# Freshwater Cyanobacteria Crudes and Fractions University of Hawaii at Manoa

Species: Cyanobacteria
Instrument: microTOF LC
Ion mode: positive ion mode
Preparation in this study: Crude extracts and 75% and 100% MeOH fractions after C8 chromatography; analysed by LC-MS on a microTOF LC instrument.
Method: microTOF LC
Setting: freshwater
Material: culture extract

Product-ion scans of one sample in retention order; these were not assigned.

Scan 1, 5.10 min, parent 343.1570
199.0090 ... 212
217.0148 ... 167
218.0266 ... 113
223.1832 ... 102
263.0936 ... 134
272.0982 ... 999
307.1295 ... 413
308.1256 ... 167
325.1367 ... 722
326.1411 ... 262

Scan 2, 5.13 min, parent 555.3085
272.0981 ... 464
333.1626 ... 364
334.1071 ... 400
343.1443 ... 421
344.1049 ... 393
393.2193 ... 856
457.1183 ... 378
511.2397 ... 999
519.1427 ... 371
553.2454 ... 914

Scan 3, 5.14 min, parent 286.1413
162.9900 ... 225
212.0052 ... 191
214.1010 ... 208
239.0111 ... 179
246.0764 ... 179
269.0782 ... 306
270.0917 ... 999
271.0917 ... 318
273.0902 ... 185
277.0836 ... 185

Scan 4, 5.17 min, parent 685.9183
247.1178 ... 515
345.1580 ... 617
417.0671 ... 845
470.2179 ... 427
620.3162 ... 823
672.3638 ... 404
676.8514 ... 424
682.2966 ... 999
682.8488 ... 468
683.2931 ... 708

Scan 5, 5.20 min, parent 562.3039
286.1217 ... 999
447.4808 ... 452
511.7371 ... 646
512.2370 ... 441
525.7286 ... 523
527.2385 ... 535
553.7478 ... 599
558.2726 ... 488
559.2789 ... 511
560.2073 ... 523

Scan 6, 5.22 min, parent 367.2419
225.0191 ... 73
278.1609 ... 85
296.0806 ... 87
309.1408 ... 75
313.0245 ... 77
325.1431 ... 135
343.1596 ... 102
354.1486 ... 100
364.2096 ... 164
365.1932 ... 999

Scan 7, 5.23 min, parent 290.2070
164.8592 ... 867
185.0262 ... 920
188.9836 ... 972
209.0667 ... 736
210.1095 ... 999
216.9273 ... 683
218.9034 ... 867
227.0412 ... 972
242.1328 ... 762
243.0235 ... 999

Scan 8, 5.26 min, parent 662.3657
231.0994 ... 317
245.1145 ... 288
290.1765 ... 234
309.2118 ... 402
339.1456 ... 283
345.1598 ... 720
481.2617 ... 999
482.2720 ... 258
618.3039 ... 232
658.8538 ... 352

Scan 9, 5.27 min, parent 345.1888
211.0707 ... 253
232.0916 ... 240
234.0671 ... 236
263.1016 ... 266
288.1151 ... 232
290.1252 ... 999
291.1231 ... 329
309.1585 ... 232
326.1028 ... 401
328.0798 ... 244

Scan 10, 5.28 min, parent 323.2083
167.0568 ... 197
207.0818 ... 379
208.0904 ... 212
220.0904 ... 386
236.1185 ... 261
250.1104 ... 208
263.1347 ... 235
278.1636 ... 999
279.1626 ... 314
290.1251 ... 201

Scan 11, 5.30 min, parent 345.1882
215.0391 ... 490
233.0481 ... 404
234.0623 ... 471
251.0744 ... 548
271.1159 ... 490
289.1228 ... 615
293.1733 ... 557
307.1273 ... 999
310.1772 ... 452
325.1331 ... 942

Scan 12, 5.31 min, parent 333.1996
159.0509 ... 729
210.0629 ... 708
232.0762 ... 645
254.1202 ... 833
271.1158 ... 791
277.0623 ... 687
288.0392 ... 687
289.1094 ... 770
325.1301 ... 999
326.1392 ... 666

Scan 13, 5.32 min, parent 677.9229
240.2118 ... 320
247.1192 ... 414
344.6779 ... 330
542.2986 ... 472
612.3215 ... 851
612.8226 ... 999
613.3225 ... 430
621.8322 ... 321
668.8515 ... 389
669.3574 ... 728

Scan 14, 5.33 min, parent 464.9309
245.0517 ... 295
307.1326 ... 412
431.2060 ... 999
431.8889 ... 374
440.8696 ... 577
448.5326 ... 254
448.8672 ... 281
454.5383 ... 467
458.8896 ... 378
459.2249 ... 535

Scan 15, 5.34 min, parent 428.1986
262.0619 ... 288
278.1648 ... 464
342.1009 ... 262
343.1429 ... 278
347.1741 ... 303
348.1328 ... 308
353.0912 ... 318
389.0641 ... 338
425.2035 ... 379
426.2413 ... 999

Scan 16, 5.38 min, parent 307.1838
180.0743 ... 832
194.0737 ... 749
223.0252 ... 999
232.0438 ... 749
233.1131 ... 971
238.0735 ... 777
245.0878 ... 722
248.9247 ... 749
277.0736 ... 722
303.1235 ... 722

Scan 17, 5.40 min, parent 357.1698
223.1851 ... 386
227.0380 ... 479
245.0483 ... 380
263.0576 ... 370
272.0997 ... 401
289.1224 ... 489
307.1295 ... 999
312.1212 ... 420
325.1369 ... 921
343.1457 ... 722

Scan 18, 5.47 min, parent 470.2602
245.0554 ... 618
299.2293 ... 513
309.1494 ... 407
325.1328 ... 592
343.1525 ... 453
436.8794 ... 999
445.8761 ... 598
446.2015 ... 703
460.2037 ... 749
464.5428 ... 473

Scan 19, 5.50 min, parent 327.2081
193.0721 ... 376
210.0775 ... 412
214.0555 ... 458
236.0792 ... 467
247.0830 ... 541
248.0879 ... 999
262.1257 ... 458
290.1288 ... 605
291.1316 ... 431
325.1473 ... 513

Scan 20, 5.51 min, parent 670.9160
347.1425 ... 201
373.1135 ... 123
464.8875 ... 155
465.2200 ... 105
537.2546 ... 108
605.3180 ... 112
667.3086 ... 188
668.3129 ... 205
668.8041 ... 128
669.3174 ... 999

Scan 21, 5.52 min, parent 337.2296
179.0774 ... 315
194.0823 ... 305
221.0594 ... 296
259.1051 ... 296
262.0789 ... 324
268.9863 ... 277
297.0307 ... 305
310.6860 ... 351
334.2177 ... 333
335.1982 ... 999

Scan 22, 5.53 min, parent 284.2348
157.0787 ... 453
158.0813 ... 110
170.0858 ... 311
171.0941 ... 109
184.1004 ... 999
185.1069 ... 68
198.1151 ... 93
200.1319 ... 70
212.1284 ... 57
228.1629 ... 268

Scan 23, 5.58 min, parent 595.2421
246.9597 ... 42
264.9644 ... 156
282.9761 ... 168
300.9869 ... 147
313.2003 ... 60
331.2124 ... 131
369.2287 ... 42
375.0202 ... 47
535.2204 ... 41
595.2408 ... 999

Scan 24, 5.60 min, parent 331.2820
215.0629 ... 157
263.1253 ... 181
264.1266 ... 146
273.0797 ... 143
278.1547 ... 139
291.1663 ... 724
292.1631 ... 247
300.1050 ... 205
309.1685 ... 999
327.1840 ... 623

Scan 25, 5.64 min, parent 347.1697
191.0138 ... 202
227.0202 ... 172
228.0588 ... 240
234.0294 ... 172
266.1429 ... 576
275.1529 ... 278
293.0473 ... 999
295.1837 ... 229
311.0601 ... 705
331.2067 ... 435

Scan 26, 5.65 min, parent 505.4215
293.2447 ... 55
357.2794 ... 77
375.2894 ... 58
393.2947 ... 84
403.3557 ... 116
469.3977 ... 219
470.3982 ... 92
487.4080 ... 202
488.4124 ... 96
505.4197 ... 999

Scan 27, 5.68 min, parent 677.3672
247.1384 ... 135
410.2603 ... 81
515.3135 ... 96
542.3422 ... 84
595.2419 ... 82
612.3779 ... 83
612.8760 ... 109
674.8959 ... 447
675.3997 ... 173
677.3661 ... 999

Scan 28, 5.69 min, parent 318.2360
159.0729 ... 98
200.1402 ... 106
225.0767 ... 186
240.1343 ... 98
273.1375 ... 109
289.2069 ... 106
291.1572 ... 134
299.1560 ... 102
300.2596 ... 102
318.2335 ... 999

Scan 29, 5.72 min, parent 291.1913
184.0723 ... 80
205.0305 ... 59
249.0687 ... 61
249.2177 ... 61
252.1142 ... 64
271.1201 ... 66
273.1008 ... 73
275.1166 ... 64
289.1419 ... 52
291.1899 ... 999

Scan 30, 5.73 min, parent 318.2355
234.9470 ... 341
244.2114 ... 271
247.0788 ... 434
269.1333 ... 232
277.0443 ... 302
285.1403 ... 287
289.1251 ... 256
304.1516 ... 287
309.1895 ... 271
318.2371 ... 999

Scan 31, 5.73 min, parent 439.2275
193.0505 ... 81
269.0914 ... 85
290.1508 ... 104
309.2356 ... 102
343.1747 ... 89
351.2341 ... 104
369.6891 ... 87
436.2753 ... 87
437.2540 ... 87
439.2274 ... 999

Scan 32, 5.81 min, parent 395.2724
186.0842 ... 169
228.9666 ... 192
245.0290 ... 165
247.1389 ... 169
254.0545 ... 161
276.2637 ... 207
291.1615 ... 218
322.0480 ... 150
393.2310 ... 195
395.2723 ... 999

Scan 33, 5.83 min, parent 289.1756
173.0175 ... 74
215.1003 ... 81
221.1823 ... 66
268.1512 ... 70
269.1185 ... 74
271.1309 ... 326
271.9222 ... 66
272.1325 ... 114
277.0945 ... 63
289.1723 ... 999

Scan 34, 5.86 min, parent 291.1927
139.9548 ... 298
210.0814 ... 216
215.0349 ... 216
221.0496 ... 246
223.2004 ... 611
244.0322 ... 246
271.1410 ... 432
281.1443 ... 224
285.1305 ... 224
289.1550 ... 999

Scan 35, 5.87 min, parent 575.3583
289.1447 ... 78
291.1855 ... 62
305.1983 ... 48
307.1562 ... 554
308.1551 ... 101
325.1656 ... 982
326.1689 ... 200
343.1758 ... 999
344.1780 ... 248
575.3568 ... 732

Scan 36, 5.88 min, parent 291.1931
225.2106 ... 30
234.0782 ... 31
235.1326 ... 30
239.1377 ... 31
247.8510 ... 31
259.1260 ... 27
267.1604 ... 28
271.1764 ... 31
289.1503 ... 81
291.1895 ... 999

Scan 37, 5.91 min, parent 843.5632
307.1537 ... 93
325.1671 ... 128
343.1765 ... 284
344.1799 ... 41
575.3553 ... 999
576.3581 ... 336
577.3632 ... 64

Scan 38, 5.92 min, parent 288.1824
136.9844 ... 539
194.0193 ... 579
202.0113 ... 480
227.0511 ... 879
234.9274 ... 500
240.0605 ... 539
246.0878 ... 619
261.1308 ... 999
269.1275 ... 500
271.1239 ... 480

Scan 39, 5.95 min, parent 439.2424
175.0642 ... 180
232.1021 ... 267
297.1006 ... 122
343.1716 ... 132
372.0903 ... 150
383.1773 ... 377
395.1820 ... 118
410.1985 ... 474
411.2045 ... 269
439.2413 ... 999

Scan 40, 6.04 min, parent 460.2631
199.0685 ... 421
426.2582 ... 730
426.9122 ... 524
431.2473 ... 905
435.2411 ... 502
435.9108 ... 435
440.9111 ... 851
454.9212 ... 820
455.2498 ... 493
460.2648 ... 999

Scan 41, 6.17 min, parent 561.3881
291.1909 ... 67
310.1997 ... 90
311.2038 ... 56
425.2446 ... 46
431.2433 ... 68
459.2536 ... 47
460.2622 ... 82
464.9321 ... 533
465.2667 ... 326
561.3927 ... 999

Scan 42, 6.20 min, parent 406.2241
263.1123 ... 237
289.1409 ... 296
301.1218 ... 229
307.1593 ... 909
316.2040 ... 211
325.1651 ... 842
329.1680 ... 215
339.1614 ... 255
343.1744 ... 999
344.1813 ... 269

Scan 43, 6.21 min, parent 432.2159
223.0742 ... 224
227.0561 ... 443
245.0661 ... 999
246.0676 ... 176
263.0838 ... 514
304.0962 ... 480
313.2732 ... 230
325.1647 ... 176
347.1672 ... 386
347.6622 ... 321

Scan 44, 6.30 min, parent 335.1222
169.0328 ... 150
178.0340 ... 135
251.0930 ... 193
261.1205 ... 285
288.0590 ... 169
313.2885 ... 169
332.3236 ... 618
333.2028 ... 169
333.3331 ... 145
335.1242 ... 999

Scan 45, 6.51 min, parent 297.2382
219.2115 ... 100
233.2217 ... 166
234.2259 ... 183
243.2086 ... 308
251.2316 ... 999
252.2406 ... 312
261.2191 ... 360
262.2239 ... 148
279.2268 ... 975
280.2358 ... 76

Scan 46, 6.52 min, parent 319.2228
184.0982 ... 18
219.0921 ... 15
229.0824 ... 15
234.2050 ... 22
238.1358 ... 18
255.0928 ... 18
305.0676 ... 16
313.1531 ... 14
317.2840 ... 14
319.2202 ... 999

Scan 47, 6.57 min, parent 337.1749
181.0153 ... 845
199.0239 ... 999
217.0350 ... 970
218.0472 ... 207
235.0469 ... 378
239.2264 ... 185
275.1528 ... 218
293.0549 ... 178
313.2680 ... 792
335.1990 ... 143

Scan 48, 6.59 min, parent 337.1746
162.9933 ... 100
181.0175 ... 124
199.0253 ... 563
209.0479 ... 109
217.0323 ... 999
235.0475 ... 351
264.1785 ... 115
275.1377 ... 118
279.1491 ... 141
313.2717 ... 342

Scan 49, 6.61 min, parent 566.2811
270.0663 ... 224
307.0840 ... 999
329.0799 ... 368
343.1760 ... 242
397.2192 ... 218
432.1800 ... 373
432.6793 ... 207
465.2657 ... 184
563.8539 ... 196
566.2816 ... 790

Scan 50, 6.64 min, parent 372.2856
223.2028 ... 289
232.1653 ... 491
233.1765 ... 118
250.1679 ... 77
264.1438 ... 70
299.1671 ... 74
317.1591 ... 70
332.1831 ... 173
368.8195 ... 70
372.2831 ... 999

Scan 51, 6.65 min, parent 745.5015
375.2609 ... 29
394.2676 ... 123
395.2662 ... 27
459.2574 ... 28
464.9297 ... 40
465.2669 ... 58
742.4825 ... 44
743.1405 ... 28
743.4655 ... 48
745.5022 ... 999

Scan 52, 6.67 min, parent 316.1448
224.1041 ... 265
236.1052 ... 201
238.1201 ... 215
250.1205 ... 287
251.1268 ... 230
265.1423 ... 940
266.1489 ... 334
280.1671 ... 536
301.1205 ... 250
316.1435 ... 999

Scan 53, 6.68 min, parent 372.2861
204.1369 ... 115
215.1716 ... 123
218.1521 ... 112
233.1851 ... 329
246.1465 ... 140
251.1969 ... 152
282.2784 ... 109
303.1162 ... 106
324.3193 ... 163
372.2862 ... 999

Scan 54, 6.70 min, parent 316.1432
224.1000 ... 314
232.1073 ... 223
236.1055 ... 225
239.1278 ... 295
250.1227 ... 379
265.1436 ... 999
266.1526 ... 442
280.1667 ... 623
301.1164 ... 426
316.1403 ... 557

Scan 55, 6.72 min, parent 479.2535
219.0485 ... 403
307.1555 ... 512
325.1655 ... 999
326.1663 ... 204
336.1472 ... 197
343.1759 ... 691
344.1570 ... 269
470.2481 ... 333
470.7499 ... 401
477.3115 ... 807

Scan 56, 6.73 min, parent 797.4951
399.1587 ... 49
509.2666 ... 75
511.2820 ... 115
527.2767 ... 103
667.3618 ... 52
669.3768 ... 122
670.3831 ... 59
794.4640 ... 46
795.4886 ... 619
797.4964 ... 999

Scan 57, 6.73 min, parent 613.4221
411.2188 ... 19
464.9279 ... 19
465.2694 ... 32
479.2550 ... 22
497.3153 ... 17
609.3873 ... 43
610.0481 ... 21
610.3863 ... 100
611.3842 ... 83
613.4214 ... 999

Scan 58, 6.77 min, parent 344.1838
213.0393 ... 203
224.1310 ... 131
225.1055 ... 146
231.0531 ... 428
249.0628 ... 267
265.2571 ... 124
282.1881 ... 165
313.2607 ... 180
341.2639 ... 999
342.2628 ... 691

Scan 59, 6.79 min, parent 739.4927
235.2011 ... 189
309.2397 ... 999
310.2380 ... 129
325.2334 ... 924
326.2352 ... 181
464.9290 ... 226
465.2701 ... 206
559.4279 ... 742
560.4322 ... 181
737.4322 ... 113

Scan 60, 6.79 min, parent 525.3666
313.2725 ... 21
347.1721 ... 28
353.3011 ... 23
380.2179 ... 23
464.9254 ... 21
491.8534 ... 21
521.3412 ... 88
522.3383 ... 215
523.3348 ... 77
525.3662 ... 999
